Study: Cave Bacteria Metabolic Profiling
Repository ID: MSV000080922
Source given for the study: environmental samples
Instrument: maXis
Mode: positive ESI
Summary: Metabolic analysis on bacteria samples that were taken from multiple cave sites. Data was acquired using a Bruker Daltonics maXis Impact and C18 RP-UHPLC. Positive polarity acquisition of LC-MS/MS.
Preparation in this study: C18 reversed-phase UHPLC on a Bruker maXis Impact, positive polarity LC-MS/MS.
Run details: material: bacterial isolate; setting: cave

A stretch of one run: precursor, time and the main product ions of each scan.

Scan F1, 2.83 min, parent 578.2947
(120.083 26.3)
(185.096 32.3)
(217.124 84.2)
(226.123 31.5)
(229.159 100.0)
(331.167 28.5)
(332.133 24.2)
(350.144 22.3)
(376.195 32.8)
(428.221 33.0)

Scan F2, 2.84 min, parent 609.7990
(167.085 5.8)
(195.081 5.5)
(196.064 7.9)
(213.091 5.3)
(215.143 100.0)
(216.146 12.9)
(217.137 13.9)
(244.170 29.8)
(277.089 12.8)
(488.294 6.8)

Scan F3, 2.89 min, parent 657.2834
(157.100 19.0)
(185.096 33.6)
(215.143 13.3)
(217.122 9.7)
(230.117 7.1)
(235.097 21.2)
(314.139 10.4)
(314.176 12.9)
(332.150 100.0)
(333.154 17.6)

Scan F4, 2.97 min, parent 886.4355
(324.163 25.9)
(385.252 15.7)
(437.249 17.7)
(522.230 10.5)
(653.328 22.4)
(654.329 8.4)
(670.356 100.0)
(671.355 34.5)
(672.357 11.1)
(886.435 35.5)

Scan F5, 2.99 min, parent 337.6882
(130.054 68.7)
(136.080 54.6)
(143.122 73.6)
(147.081 77.3)
(227.110 38.0)
(233.135 75.0)
(234.138 11.9)
(244.136 100.0)
(245.140 13.1)
(261.130 14.4)

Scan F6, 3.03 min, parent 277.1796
(84.047 15.7)
(98.063 21.9)
(103.058 16.1)
(120.085 100.0)
(130.055 47.3)
(147.082 18.5)
(169.140 34.4)
(183.155 43.5)
(211.151 48.2)
(244.136 22.5)

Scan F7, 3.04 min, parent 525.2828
(86.101 3.6)
(110.075 9.2)
(130.054 6.9)
(147.082 36.5)
(183.156 3.6)
(217.126 4.0)
(226.125 5.3)
(227.111 16.5)
(244.138 100.0)
(245.140 12.4)

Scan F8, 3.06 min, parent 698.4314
(183.156 41.2)
(211.152 51.8)
(217.126 71.5)
(268.175 23.3)
(294.191 18.3)
(312.202 100.0)
(313.206 16.7)
(318.177 40.5)
(482.313 24.4)
(528.320 50.4)

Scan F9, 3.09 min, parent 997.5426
(314.182 22.0)
(346.163 7.7)
(474.226 44.2)
(475.228 11.7)
(571.283 7.8)
(604.317 28.7)
(656.374 9.1)
(684.370 65.9)
(685.371 21.9)
(997.543 100.0)

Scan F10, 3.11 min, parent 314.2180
(98.100 14.8)
(110.076 12.4)
(112.116 29.6)
(127.092 8.6)
(141.107 8.7)
(155.124 100.0)
(169.140 11.1)
(186.130 12.4)
(201.131 62.1)
(272.145 9.6)

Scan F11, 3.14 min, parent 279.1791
(84.084 16.6)
(86.100 44.8)
(103.057 8.8)
(110.075 21.1)
(120.085 100.0)
(129.106 20.7)
(130.068 13.5)
(132.086 13.0)
(159.097 10.3)
(188.076 15.6)

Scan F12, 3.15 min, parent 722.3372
(226.126 5.6)
(267.123 8.0)
(295.120 4.2)
(323.179 7.3)
(328.174 4.6)
(331.170 16.7)
(392.174 7.1)
(428.226 100.0)
(429.229 17.3)
(722.336 5.6)
